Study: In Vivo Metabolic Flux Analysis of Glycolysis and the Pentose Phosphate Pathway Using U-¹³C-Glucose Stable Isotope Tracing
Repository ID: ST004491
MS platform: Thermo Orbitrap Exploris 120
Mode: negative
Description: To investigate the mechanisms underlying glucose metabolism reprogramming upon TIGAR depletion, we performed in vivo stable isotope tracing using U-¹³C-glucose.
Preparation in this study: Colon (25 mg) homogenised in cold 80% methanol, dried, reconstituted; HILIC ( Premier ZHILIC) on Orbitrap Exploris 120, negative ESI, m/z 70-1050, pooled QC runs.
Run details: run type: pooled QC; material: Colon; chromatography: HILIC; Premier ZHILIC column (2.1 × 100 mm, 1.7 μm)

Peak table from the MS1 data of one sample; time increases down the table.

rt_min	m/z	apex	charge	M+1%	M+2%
5.14	908.069	2.3e5	-	-	-
5.14	211.911	6.4e5	1	15	-
5.14	270.877	4.3e5	-	-	-
5.14	99.009	3.9e5	-	-	-
5.14	518.015	2.6e5	-	-	-
5.14	283.944	2.0e5	-	-	-
5.15	190.952	1.2e6	-	-	-
5.15	73.567	6.0e5	-	-	-
5.15	812.050	5.2e5	-	-	-
5.15	265.934	3.6e5	-	-	-
5.15	208.916	3.1e5	-	-	-
5.15	100.934	1.6e6	-	-	-
5.15	87.009	1.4e6	-	-	-
5.15	282.038	1.3e6	-	-	-
5.15	129.019	1.3e6	-	-	-
5.15	225.062	1.2e6	-	-	-
5.15	342.911	1.1e6	1	6	-
5.15	993.656	1.1e6	2	69	-
5.15	253.050	8.4e5	-	-	-
5.15	298.024	6.9e5	-	-	-
5.15	275.017	6.5e5	-	-	-
5.15	204.051	4.2e5	-	-	-
5.15	173.009	4.2e5	-	-	-
5.15	200.056	3.8e5	-	-	-
5.15	330.077	2.4e5	-	-	-
5.15	83.014	2.3e5	-	-	-
5.16	809.155	1.9e6	1	37	7
5.16	307.115	1.6e6	1	16	-
5.16	218.067	1.5e6	1	8	-
5.16	281.984	1.2e6	-	-	-
5.16	165.040	8.5e5	-	-	-
5.16	363.038	8.0e5	-	-	-
5.16	266.940	7.4e5	-	-	-
5.16	134.047	6.9e5	-	-	-
5.16	847.111	5.6e5	1	31	-
5.16	227.961	5.2e5	-	-	-
5.16	101.024	5.0e5	-	-	-
5.16	248.929	2.8e5	-	-	-
5.16	694.128	2.4e5	-	-	-
5.16	362.041	2.3e5	-	-	-
5.16	831.137	1.1e6	-	-	-
5.16	331.055	5.3e5	-	-	-
5.16	225.099	2.7e5	-	-	-
5.16	865.075	2.4e5	-	-	-
5.16	99.926	2.3e5	-	-	-
5.17	245.971	1.7e6	-	-	-
5.17	687.107	4.9e5	-	-	-
5.17	184.971	4.7e5	-	-	-
5.17	349.019	4.6e5	-	-	-
5.17	175.025	3.9e5	-	-	-
5.17	974.103	3.7e5	-	-	-
5.17	337.063	3.2e5	-	-	-
5.17	74.025	3.1e5	-	-	-
5.17	102.949	3.0e5	-	-	-
5.17	129.032	2.3e5	-	-	-
5.17	353.037	2.3e5	-	-	-
5.17	165.960	1.3e6	-	-	-
5.17	958.129	1.1e6	1	27	-
5.17	426.987	1.0e6	-	-	-
5.17	407.013	6.6e5	-	-	-
5.17	408.976	5.2e5	-	-	-
5.17	795.198	3.8e5	-	-	-
5.17	139.981	3.4e5	-	-	-
5.17	556.083	2.7e5	-	-	-
5.17	331.046	2.7e5	-	-	-
5.17	215.961	2.1e5	-	-	-
5.17	464.055	2.0e5	-	-	-
5.18	620.101	1.3e6	-	-	-
5.18	168.028	7.5e5	-	-	-
5.18	458.047	6.9e5	-	-	-
5.18	147.043	6.0e5	-	-	-
5.18	96.969	2.8e5	-	-	-
5.18	384.972	2.3e5	-	-	-
5.18	476.011	2.3e5	-	-	-
5.18	735.177	4.2e5	-	-	-
5.18	272.733	3.7e5	-	-	-
5.18	209.155	3.5e5	-	-	-
5.18	606.989	3.2e5	-	-	-
5.18	578.124	3.1e5	-	-	-
5.18	814.099	3.0e5	-	-	-
5.18	273.341	2.9e5	-	-	-
5.18	241.012	1.8e6	-	-	-
5.18	625.061	4.4e5	-	-	-
5.18	589.040	3.8e5	-	-	-
5.18	195.033	2.2e5	-	-	-
5.19	201.071	1.8e6	1	20	21
5.19	859.085	1.2e6	-	-	-
5.19	351.015	1.0e6	-	-	-
5.19	265.148	5.2e5	-	-	-
5.19	110.984	4.7e5	-	-	-
5.19	278.034	4.3e5	-	-	-
5.19	273.344	3.8e5	-	-	-
5.19	314.019	1.6e6	-	-	-
5.19	865.092	9.6e5	-	-	-
5.19	85.004	5.1e5	-	-	-
5.19	248.969	2.9e5	-	-	-
5.19	196.037	2.3e5	-	-	-
5.20	881.067	7.5e5	-	-	-
5.20	541.117	6.1e5	-	-	-
5.20	158.939	6.0e5	-	-	-
5.20	571.029	3.8e5	-	-	-
5.20	876.149	3.6e5	-	-	-
5.20	168.989	3.1e5	-	-	-
5.20	582.144	2.6e5	-	-	-
5.20	621.105	2.5e5	-	-	-
5.20	736.040	4.1e5	-	-	-
5.20	608.150	3.5e5	-	-	-
5.20	333.005	2.8e5	-	-	-
5.20	426.162	2.2e5	-	-	-
5.20	270.877	2.2e5	-	-	-
5.21	461.995	3.4e5	-	-	-
5.21	480.029	2.2e5	-	-	-
5.21	298.130	2.1e5	-	-	-
5.21	444.031	7.7e5	-	-	-
5.21	777.207	4.7e5	1	24	-
5.21	740.059	3.6e5	-	-	-
5.21	602.104	3.4e5	-	-	-
5.21	724.085	2.8e5	-	-	-
5.21	466.013	2.7e5	-	-	-
5.22	114.020	1.2e6	-	-	-
5.22	89.024	9.3e5	-	-	-
5.22	450.040	3.9e5	-	-	-
5.22	617.015	2.2e5	-	-	-
5.22	231.062	1.6e6	-	-	-
5.22	195.051	1.4e6	1	8	-
5.22	111.009	1.4e6	-	-	-
5.22	301.065	6.2e5	-	-	-
5.22	75.009	5.6e5	-	-	-
5.22	99.926	4.2e5	-	-	-
5.22	296.008	3.1e5	-	-	-
5.22	269.088	2.8e5	-	-	-
5.22	101.934	2.7e5	-	-	-
5.22	351.057	2.5e5	-	-	-
5.22	335.003	2.3e5	-	-	-
5.22	366.865	2.1e5	-	-	-
5.22	133.027	2.1e5	-	-	-
5.22	254.078	2.0e5	-	-	-
5.22	143.976	1.4e6	-	-	-
5.22	272.089	3.8e5	-	-	-
5.22	169.955	2.4e5	-	-	-
5.22	325.991	2.4e5	-	-	-
5.22	116.921	2.0e5	-	-	-
5.23	125.965	1.5e6	-	-	-
5.23	114.020	1.1e6	-	-	-
5.23	71.014	1.0e6	-	-	-
5.23	193.035	7.6e5	-	-	-
5.23	303.024	4.6e5	-	-	-
5.23	103.004	2.3e5	-	-	-
5.23	273.883	2.1e5	-	-	-
5.23	231.955	6.2e5	-	-	-
5.23	346.987	4.3e5	1	14	-
5.23	84.939	3.8e5	-	-	-
5.23	358.943	2.7e5	-	-	-
5.23	228.945	2.5e5	-	-	-
5.23	325.006	2.3e5	-	-	-
5.23	113.024	2.1e5	-	-	-
5.24	115.921	1.3e6	-	-	-
5.24	320.987	1.2e6	1	15	39
5.24	342.969	6.3e5	-	-	-
5.24	328.059	5.5e5	-	-	-
5.24	265.083	3.1e5	-	-	-
5.24	272.054	2.6e5	-	-	-
5.24	323.047	2.1e5	-	-	-
5.24	309.032	5.3e5	1	12	-
5.24	344.965	2.7e5	-	-	-
5.24	344.032	2.1e5	-	-	-
5.25	272.883	1.0e6	-	-	-
5.25	243.062	7.4e5	1	10	-
5.25	636.199	1.1e6	1	26	7
5.25	274.104	1.0e6	1	12	-
5.25	195.051	1.0e6	-	-	-
5.25	195.906	7.9e5	1	11	-
5.25	331.014	3.5e5	-	-	-
5.25	192.911	2.8e5	-	-	-
5.25	176.895	2.6e5	-	-	-
5.25	497.989	2.0e5	-	-	-
5.26	231.099	4.0e5	1	10	-
5.26	257.078	2.3e5	-	-	-
5.26	154.012	2.3e5	-	-	-
5.27	247.971	8.6e5	-	-	-
5.27	196.895	6.1e5	-	-	-
5.27	249.967	3.3e5	-	-	-
5.27	200.056	1.4e6	1	7	-
5.27	334.126	1.2e6	1	13	-
5.27	614.124	4.4e5	1	17	-
5.27	174.041	3.1e5	-	-	-
5.27	156.067	2.4e5	-	-	-
5.28	170.046	1.1e6	-	-	-
5.28	504.077	7.7e5	1	16	-
5.28	377.114	3.3e5	-	-	-
5.28	351.120	2.4e5	1	24	-
5.29	401.006	7.9e5	1	9	-
5.29	494.022	4.0e5	1	15	-
5.29	105.019	2.1e5	-	-	-
5.29	324.026	2.1e5	-	-	-
5.29	128.035	1.8e6	-	-	-
5.29	478.048	1.0e6	1	18	-
5.29	669.046	7.4e5	1	17	7
5.29	193.035	7.3e5	-	-	-
5.29	382.995	6.6e5	1	11	-
